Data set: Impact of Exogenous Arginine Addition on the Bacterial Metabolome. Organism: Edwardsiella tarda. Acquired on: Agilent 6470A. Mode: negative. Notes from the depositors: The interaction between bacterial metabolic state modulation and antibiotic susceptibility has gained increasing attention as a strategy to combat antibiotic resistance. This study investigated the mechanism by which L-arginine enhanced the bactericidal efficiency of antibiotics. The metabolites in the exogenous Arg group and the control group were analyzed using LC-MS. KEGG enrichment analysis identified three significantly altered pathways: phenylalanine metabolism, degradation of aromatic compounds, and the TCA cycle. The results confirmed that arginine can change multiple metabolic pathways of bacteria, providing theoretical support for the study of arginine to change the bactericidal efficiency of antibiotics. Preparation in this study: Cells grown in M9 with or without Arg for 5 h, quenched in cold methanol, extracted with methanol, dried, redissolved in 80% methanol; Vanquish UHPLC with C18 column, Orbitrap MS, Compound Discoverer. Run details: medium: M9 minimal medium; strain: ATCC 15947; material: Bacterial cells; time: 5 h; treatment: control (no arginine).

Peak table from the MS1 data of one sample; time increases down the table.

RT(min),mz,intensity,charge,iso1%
6.41,243.0998,2.2e6,-,-
6.41,515.0504,1.2e6,-,-
6.42,248.0971,4.6e6,-,-
6.42,417.0164,3.1e6,-,-
6.42,503.0144,2.0e6,-,-
6.42,396.9915,2.0e6,-,-
6.42,380.1393,1.8e6,-,-
6.42,426.9819,1.6e6,-,-
6.42,476.9984,1.4e6,-,-
6.42,422.9889,1.2e6,-,-
6.42,173.1173,1.1e6,-,-
6.42,357.9212,7.2e5,-,-
6.43,321.1314,4.7e6,-,-
6.43,314.9876,4.1e6,-,-
6.43,211.1332,3.7e6,-,-
6.43,274.9758,2.9e6,-,-
6.43,370.9942,2.9e6,-,-
6.43,217.0476,2.4e6,-,-
6.43,430.9949,2.4e6,-,-
6.43,529.0301,2.0e6,-,-
6.43,499.0200,1.7e6,-,-
6.43,441.0175,1.7e6,-,-
6.43,401.0227,1.6e6,-,-
6.43,489.0174,1.4e6,-,-
6.43,442.9950,1.4e6,-,-
6.43,483.0258,9.0e5,-,-
6.43,516.9916,8.7e5,-,-
6.43,289.9339,8.6e5,-,-
6.44,519.0260,2.7e6,-,-
6.44,501.0355,2.6e6,-,-
6.44,515.0141,2.6e6,-,-
6.44,376.9850,2.4e6,-,-
6.44,443.0142,2.2e6,-,-
6.44,506.1954,1.9e6,-,-
6.44,410.2206,1.8e6,-,-
6.44,488.9981,1.7e6,-,-
6.44,439.0198,1.7e6,-,-
6.44,458.9886,1.4e6,-,-
6.44,402.9829,1.3e6,-,-
6.44,325.1301,1.2e6,-,-
6.44,296.9784,1.0e6,-,-
6.44,595.0202,9.3e5,-,-
6.44,575.0136,8.2e5,-,-
6.45,440.9977,3.6e6,-,-
6.45,471.0074,2.7e6,-,-
6.45,452.9977,2.1e6,-,-
6.45,547.0209,2.0e6,-,-
6.45,461.0048,2.0e6,-,-
6.45,479.0139,2.0e6,-,-
6.45,500.9985,1.9e6,-,-
6.45,437.0043,1.9e6,-,-
6.45,420.9916,1.9e6,-,-
6.45,459.0083,1.8e6,-,-
6.45,481.0293,1.6e6,-,-
6.45,521.0045,1.5e6,-,-
6.45,497.0046,1.5e6,-,-
6.45,527.0140,1.4e6,-,-
6.45,517.0302,1.4e6,-,-
6.45,448.9856,1.2e6,-,-
6.45,433.0295,1.1e6,-,-
6.45,356.9789,1.1e6,-,-
6.45,543.0273,9.6e5,-,-
6.45,523.0395,9.3e5,-,-
6.45,329.2328,9.1e5,-,-
6.45,484.9857,8.5e5,-,-
6.45,475.0386,8.2e5,-,-
6.45,589.0323,8.0e5,-,-
6.46,473.0037,3.2e6,-,-
6.46,404.9980,1.9e6,-,-
6.46,533.0424,1.6e6,-,-
6.46,431.1702,1.5e6,-,-
6.46,491.0146,1.4e6,-,-
6.46,444.9922,1.4e6,-,-
6.46,561.0377,1.3e6,-,-
6.46,454.9950,1.2e6,-,-
6.46,541.0308,1.1e6,-,-
6.46,524.9979,7.8e5,-,-
6.47,254.1757,2.2e6,-,-
6.47,436.2099,2.2e6,-,-
6.47,469.0107,1.5e6,-,-
6.47,400.9857,1.4e6,-,-
6.47,334.9770,1.2e6,-,-
6.47,180.9881,9.8e5,-,-
6.47,219.9508,7.9e5,-,-
6.47,667.2459,7.0e5,-,-
6.48,251.0919,4.3e6,-,-
6.48,341.9845,4.0e6,-,-
6.48,341.0611,2.0e6,-,-
6.48,362.9883,1.9e6,-,-
6.48,188.9506,1.8e6,-,-
6.48,179.1067,1.3e6,-,-
6.48,423.0268,1.1e6,-,-
6.48,190.9476,1.1e6,-,-
6.48,260.9158,8.4e5,-,-
6.49,456.9919,1.7e6,-,-
6.49,355.9640,1.6e6,-,-
6.49,548.9964,7.8e5,-,-
6.50,480.2360,7.4e5,-,-
6.51,419.0135,2.1e6,-,-
6.51,424.9857,1.5e6,-,-
6.51,539.0143,8.5e5,-,-
6.52,251.1260,4.0e6,-,-
6.52,464.9979,1.7e6,-,-
6.52,319.1134,1.2e6,-,-
6.52,549.0368,8.8e5,-,-
6.52,365.8874,7.9e5,-,-
6.52,453.0351,7.8e5,-,-
6.52,495.0450,7.4e5,-,-
6.52,342.8720,6.8e5,-,-
6.53,490.9948,1.6e6,-,-
6.53,482.2515,1.5e6,-,-
6.53,392.9794,1.4e6,-,-
6.53,308.9782,7.5e5,-,-
6.54,355.0000,3.0e6,-,-
6.54,597.0180,1.3e6,-,-
6.54,249.0763,1.0e6,-,-
6.54,211.9173,7.7e5,-,-
6.55,177.0911,2.7e6,-,-
6.55,552.2551,1.9e6,-,-
6.55,298.9759,1.1e6,-,-
6.55,320.9782,8.4e5,-,-
6.55,129.0544,6.8e5,-,-
6.56,362.9694,3.4e6,-,-
6.56,438.2256,2.7e6,-,-
6.56,463.1605,9.8e5,-,-
6.56,104.9525,9.7e5,-,-
6.56,547.0582,8.0e5,-,-
6.56,135.0438,7.5e5,-,-
6.57,213.1489,3.6e6,-,-
6.57,239.0591,2.1e6,-,-
6.57,223.0276,1.8e6,-,-
6.57,565.0110,1.5e6,-,-
6.57,470.9879,1.0e6,-,-
6.57,165.0546,8.6e5,-,-
6.58,364.9851,1.4e6,-,-
6.58,395.2196,1.4e6,-,-
6.58,509.0047,1.2e6,-,-
6.58,559.0216,1.1e6,-,-
6.58,629.0254,9.7e5,-,-
6.58,455.0321,8.5e5,-,-
6.58,503.0326,7.0e5,-,-
6.58,428.9790,6.5e5,-,-
6.59,256.1914,2.9e6,-,-
6.59,505.0105,2.9e6,-,-
6.59,223.1333,2.6e6,-,-
6.59,537.0168,2.2e6,-,-
6.59,579.0286,1.4e6,-,-
6.59,267.1023,1.4e6,-,-
6.59,511.0203,1.4e6,-,-
6.59,565.0501,1.3e6,-,-
6.59,396.8904,8.8e5,-,-
6.59,482.9880,8.2e5,-,-
6.59,236.9786,7.9e5,-,-
6.59,525.0361,6.7e5,-,-
6.59,526.9944,6.5e5,-,-
6.60,553.0112,1.2e6,-,-
6.60,519.0070,8.5e5,-,-
6.61,248.0971,5.8e6,-,-
6.61,113.0064,9.6e5,-,-
6.62,512.9977,1.2e6,-,-
6.62,567.0280,1.0e6,-,-
6.62,661.0316,8.2e5,-,-
6.62,585.0178,8.0e5,-,-
6.62,570.9990,6.5e5,-,-
6.63,551.0337,2.0e6,-,-
6.63,523.2280,1.8e6,-,-
6.63,523.0011,1.7e6,-,-
6.63,555.0076,1.6e6,-,-
6.63,531.0268,1.2e6,-,-
6.63,587.0138,1.2e6,-,-
6.63,545.0047,1.1e6,-,-
6.63,593.0461,9.2e5,-,-
6.63,266.9187,8.6e5,-,-
6.63,518.9889,8.4e5,-,-
6.63,486.9820,7.2e5,-,-
6.63,591.0290,7.1e5,-,-
6.63,617.0250,6.9e5,-,-
6.64,569.0242,1.6e6,-,-
6.64,453.2256,9.9e5,-,-
6.64,215.1645,8.5e5,-,-
6.64,170.9431,8.0e5,-,-
6.65,140.9848,7.2e5,-,-
6.65,438.9817,6.5e5,-,-
6.66,344.9784,8.5e5,-,-
6.67,533.0048,2.0e6,-,-
6.67,485.0040,1.8e6,-,-
6.67,517.0103,1.4e6,-,-
6.67,377.1576,1.3e6,-,-
6.67,583.0411,1.3e6,-,-
6.67,549.0175,1.2e6,-,-
6.67,331.1523,1.2e6,-,-
6.67,487.0015,1.1e6,-,-
6.67,513.0358,1.1e6,-,-
6.67,310.0716,9.9e5,-,-
6.67,619.0208,9.5e5,-,-
6.67,550.9941,8.5e5,-,-
6.67,647.0145,8.3e5,-,-
6.67,581.0254,7.6e5,-,-
6.67,506.9881,7.2e5,-,-
6.68,102.9555,2.2e6,-,-
6.68,601.0315,1.3e6,-,-
6.68,611.0361,1.0e6,-,-
6.68,409.1991,7.3e5,-,-
6.68,540.9912,6.9e5,-,-
6.68,503.2383,6.4e5,-,-
6.69,253.0865,2.6e6,-,-
6.69,369.9796,1.8e6,-,-
6.69,456.0162,1.1e6,-,-
6.69,255.0789,9.7e5,-,-
6.69,321.0738,8.6e5,-,-
6.69,394.9754,7.5e5,-,-
6.69,561.0169,7.3e5,-,-
6.69,211.1331,7.2e5,-,-
6.69,572.9963,6.6e5,-,-
6.70,615.0067,8.7e5,-,-
6.70,643.0424,8.2e5,-,-
6.70,309.1126,7.8e5,-,-
6.72,236.1048,5.3e6,-,-
6.72,239.1283,5.2e6,-,-
6.72,361.1629,5.0e6,1,18
6.72,221.1541,3.5e6,-,-
6.72,195.1382,3.4e6,-,-
6.72,220.1461,1.8e6,-,-
6.72,307.1158,1.8e6,-,-
6.72,213.0661,1.7e6,-,-
6.72,255.1209,1.4e6,-,-
6.72,429.1497,1.0e6,-,-
6.73,187.1330,4.0e6,-,-
6.73,447.1656,1.1e6,-,-
6.73,311.0557,8.9e5,-,-
6.74,368.1839,1.2e6,-,-
6.75,529.0104,1.2e6,-,-
6.75,582.9997,8.9e5,-,-
6.75,538.9944,7.0e5,-,-
6.76,431.1968,2.1e6,-,-
6.76,535.0008,9.3e5,-,-
6.76,615.0483,8.0e5,-,-
6.76,577.0108,7.8e5,-,-
6.76,547.0007,7.2e5,-,-
6.77,484.2674,9.4e5,-,-
6.77,514.9941,8.1e5,-,-
6.77,563.0354,7.4e5,-,-
6.78,265.1416,3.9e6,-,-
6.78,210.0764,1.4e6,-,-
6.79,459.2020,3.9e6,1,30
6.79,200.0111,1.1e6,-,-
6.79,114.9886,8.6e5,-,-
6.79,251.1647,8.5e5,-,-
6.79,146.9963,6.8e5,-,-
6.80,164.9261,1.1e6,-,-
6.80,558.1190,7.5e5,-,-
6.81,384.1660,8.2e5,-,-
6.81,242.1756,6.8e5,-,-
6.82,301.1205,2.0e6,-,-
6.84,227.1646,3.0e6,-,-
6.84,395.2429,1.4e6,-,-
6.85,390.2394,2.6e6,1,29
6.85,338.1945,8.0e5,-,-
6.85,564.1666,8.0e5,-,-
6.85,567.0077,7.8e5,-,-
6.86,270.2072,5.0e6,1,14
6.86,600.2167,2.5e6,1,25
6.86,668.2046,1.3e6,-,-
6.86,651.0272,7.1e5,-,-
6.86,522.2000,6.5e5,-,-
6.87,368.9767,2.2e6,-,-
6.87,497.2518,1.5e6,-,-
6.87,412.9662,1.4e6,-,-
6.87,495.2360,1.3e6,-,-
6.87,309.0764,1.1e6,-,-
6.87,633.0383,8.6e5,-,-
6.87,349.1780,7.0e5,-,-
6.87,287.1293,6.9e5,-,-
6.87,362.1759,6.8e5,-,-
6.87,289.9339,6.4e5,-,-
6.89,368.1838,4.5e6,1,16
6.89,291.1598,9.6e5,-,-
6.89,436.1711,8.0e5,-,-
6.90,334.9060,8.5e5,-,-
6.90,229.1803,6.4e5,-,-
6.91,112.9871,4.1e6,-,-
6.92,258.1496,2.4e6,-,-
6.93,431.1968,1.4e6,-,-
6.93,412.2100,1.3e6,-,-
6.93,670.2203,1.2e6,-,-
6.94,602.2322,2.2e6,1,32
6.94,249.1491,1.1e6,-,-
6.94,566.1820,7.5e5,-,-
6.94,524.2152,6.8e5,-,-
6.94,738.2081,6.4e5,-,-
6.96,232.9836,1.2e6,-,-
6.96,215.1646,9.5e5,-,-
6.96,187.1330,7.1e5,-,-
6.96,423.2151,6.6e5,-,-
6.97,353.1131,4.9e6,1,16
6.97,503.2024,4.1e6,1,23
6.97,478.2568,2.5e6,1,22
6.97,267.1963,2.3e6,-,-
6.98,267.1024,1.8e6,-,-
6.98,421.1005,1.3e6,-,-
6.98,571.1899,1.2e6,-,-
6.98,443.0824,1.1e6,-,-
6.99,339.1558,7.0e5,-,-
7.01,283.1911,4.1e6,1,21
7.01,345.0312,1.8e6,-,-
7.01,351.1785,1.6e6,-,-
7.01,183.1015,9.1e5,-,-
7.01,112.9632,8.4e5,-,-
7.01,277.1416,6.5e5,-,-
7.02,283.1100,2.5e6,-,-
7.02,140.0340,6.5e5,-,-
7.04,355.2097,1.5e6,-,-
7.04,261.1280,7.5e5,-,-
7.05,435.2509,4.6e6,-,-
7.05,301.1205,2.0e6,-,-
7.05,510.9851,9.4e5,-,-
7.06,505.2181,4.3e6,1,24
7.06,269.2119,2.5e6,1,20
7.06,113.9876,2.1e6,-,-
7.06,337.1324,1.2e6,-,-
7.07,257.1754,4.3e6,1,16
7.07,279.1573,2.2e6,-,-
7.07,573.2057,1.2e6,-,-
7.07,222.0764,1.1e6,-,-
7.08,451.2825,1.8e6,-,-
7.08,311.1284,8.3e5,-,-
7.10,249.1127,2.6e6,-,-
7.10,449.2305,7.2e5,-,-
7.11,213.1489,4.2e6,1,12
7.12,198.9307,2.3e6,-,-
7.12,453.2254,2.0e6,1,25
7.12,306.9186,1.9e6,-,-
7.12,281.1365,1.6e6,-,-
7.12,480.2725,1.6e6,1,24
7.13,238.9310,1.7e6,-,-
7.13,436.2544,1.2e6,-,-
7.13,362.9403,6.9e5,-,-
7.14,241.1803,1.4e6,-,-
7.14,543.2958,1.0e6,1,41
7.15,313.0780,9.9e5,-,-
7.16,243.1959,6.4e5,-,-
7.17,421.2356,1.8e6,-,-
7.18,378.9178,4.1e6,-,-
7.18,468.2732,2.3e6,1,25
7.18,287.1213,9.2e5,-,-
7.18,394.1992,7.2e5,-,-
7.19,452.9223,5.6e6,1,9
7.19,294.9528,8.2e5,-,-
7.19,308.9153,6.4e5,-,-
7.20,327.2171,9.8e5,-,-
7.20,208.0970,9.2e5,-,-
7.22,263.1437,8.4e5,-,-
7.22,402.8933,6.7e5,-,-
7.24,418.9734,9.9e5,-,-
7.26,277.1803,1.4e6,-,-
7.26,356.0722,1.2e6,-,-
7.26,334.0903,1.1e6,-,-
7.27,288.0848,1.6e6,-,-
7.27,451.2462,6.9e5,-,-
7.30,478.2565,9.5e5,-,-
7.31,520.9094,3.6e6,-,-
7.31,667.2455,1.5e6,1,28
7.31,582.8803,1.0e6,-,-
7.31,185.0771,6.6e5,-,-
7.32,588.8973,2.0e6,-,-
7.32,656.8852,9.8e5,-,-
7.34,116.9196,4.8e6,-,-
7.34,295.2636,2.9e6,1,21
7.34,599.2577,2.8e6,1,31
7.34,492.2726,2.3e6,1,23
7.34,339.1662,9.9e5,-,-
7.35,160.9756,2.4e6,-,-
7.35,132.8665,1.2e6,-,-
7.36,247.1698,1.3e6,-,-
7.36,374.9059,1.1e6,-,-
7.37,482.2880,3.7e6,1,23
7.37,277.1440,1.7e6,1,19
7.38,249.9633,1.2e6,-,-
7.38,239.0666,9.7e5,-,-
7.39,329.1753,3.0e6,1,21
7.39,438.2340,2.6e6,-,-
7.39,446.9051,2.3e6,-,-
7.39,134.8637,8.2e5,-,-
7.39,387.2859,7.5e5,-,-
7.39,293.1729,7.2e5,-,-
7.40,271.1910,1.7e6,1,19
7.41,442.8934,7.8e5,-,-
7.42,310.9306,4.9e6,-,-
7.42,144.9222,4.2e6,-,-
7.42,494.2880,2.1e6,1,25
7.42,514.8924,1.6e6,-,-
7.42,432.3323,8.5e5,-,-
7.42,265.1591,7.2e5,-,-
7.43,158.9774,2.3e6,1,16
7.43,173.9251,1.2e6,-,-
7.44,215.1644,2.7e6,1,17
7.44,283.1521,1.2e6,-,-
7.45,464.2022,6.1e6,1,21
7.45,199.1694,2.2e6,1,12
7.45,532.1897,1.8e6,1,20
